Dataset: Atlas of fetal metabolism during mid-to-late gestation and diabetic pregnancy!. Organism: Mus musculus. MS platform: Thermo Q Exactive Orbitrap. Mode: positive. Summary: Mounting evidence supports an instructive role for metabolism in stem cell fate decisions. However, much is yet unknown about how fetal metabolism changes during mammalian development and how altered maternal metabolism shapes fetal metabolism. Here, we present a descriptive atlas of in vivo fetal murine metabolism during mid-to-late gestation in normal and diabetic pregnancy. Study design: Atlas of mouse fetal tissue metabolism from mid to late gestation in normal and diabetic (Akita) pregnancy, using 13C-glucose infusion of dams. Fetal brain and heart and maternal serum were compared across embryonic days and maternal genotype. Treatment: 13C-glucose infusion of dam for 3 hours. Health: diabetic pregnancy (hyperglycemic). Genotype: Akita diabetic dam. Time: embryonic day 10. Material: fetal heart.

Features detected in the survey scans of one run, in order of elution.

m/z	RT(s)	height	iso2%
88.059	730	9.8e3	-
365.037	730	9.7e3	-
368.061	730	9.2e3	-
130.071	730	8.4e3	-
342.171	730	8.2e3	-
229.075	730	7.8e3	-
91.055	730	7.6e3	-
471.006	730	7.5e3	-
142.123	730	7.3e3	-
138.067	730	7.0e3	-
354.286	730	6.9e3	-
159.150	730	6.7e3	-
220.178	730	6.5e3	-
317.076	730	6.4e3	-
224.129	730	6.4e3	-
190.145	730	5.7e3	-
493.182	730	5.5e3	-
147.138	733	7.2e4	-
209.076	733	6.9e4	-
267.060	733	4.0e4	-
147.086	733	3.4e4	-
212.016	733	3.1e4	-
231.070	733	2.7e4	-
212.180	733	2.5e4	-
207.093	733	2.4e4	-
147.077	733	2.0e4	-
250.102	733	9.4e3	-
172.113	733	8.0e3	-
416.029	733	7.9e3	-
370.234	733	7.4e3	-
113.060	733	7.2e3	-
395.053	733	7.0e3	-
291.025	733	6.8e3	-
385.245	733	6.7e3	-
226.181	733	6.7e3	-
147.131	736	7.0e4	-
212.063	736	4.8e4	-
249.068	736	2.1e4	-
174.113	736	1.7e4	-
150.027	736	6.9e3	-
177.086	740	7.0e3	-
161.093	740	5.7e3	-
212.066	743	1.7e4	-
212.140	743	1.4e4	-
216.160	743	6.6e3	-
124.044	743	5.7e3	-
322.078	746	2.1e5	-
344.060	746	6.9e4	-
70.065	746	3.3e4	-
468.184	746	1.3e4	-
137.133	746	1.0e4	-
250.181	746	7.6e3	-
238.092	746	5.9e3	-
195.066	746	5.6e3	-
178.987	746	5.6e3	-
175.094	750	1.8e5	-
175.112	750	1.6e5	-
139.018	750	1.4e5	-
175.060	750	1.3e5	-
175.127	750	1.1e5	-
175.181	750	9.7e4	-
175.139	750	2.7e4	-
212.076	750	1.5e4	-
124.042	750	1.5e4	-
231.117	750	1.5e4	-
223.097	750	1.4e4	-
200.184	750	1.1e4	-
421.323	750	1.0e4	-
186.149	750	9.8e3	-
122.061	750	8.1e3	-
249.197	750	6.9e3	-
206.103	750	6.9e3	-
180.102	750	6.5e3	-
279.094	750	6.4e3	-
157.134	750	5.7e3	-
434.040	750	5.7e3	-
135.081	750	5.7e3	-
198.150	750	5.7e3	-
297.291	750	5.4e3	-
118.073	750	4.8e3	-
159.102	750	4.7e3	-
158.093	753	1.5e5	-
386.208	753	9.3e4	-
219.109	753	6.2e4	-
212.127	753	3.9e4	-
201.117	753	1.9e4	-
253.097	753	1.7e4	-
259.076	753	1.4e4	-
235.057	753	1.3e4	-
157.109	753	1.2e4	-
146.082	753	1.2e4	-
87.079	753	1.2e4	-
304.249	753	9.3e3	-
295.120	753	9.2e3	-
295.066	753	9.1e3	-
183.099	753	9.0e3	-
288.254	753	8.0e3	-
200.165	753	7.8e3	-
151.112	753	7.6e3	-
262.944	753	7.5e3	-
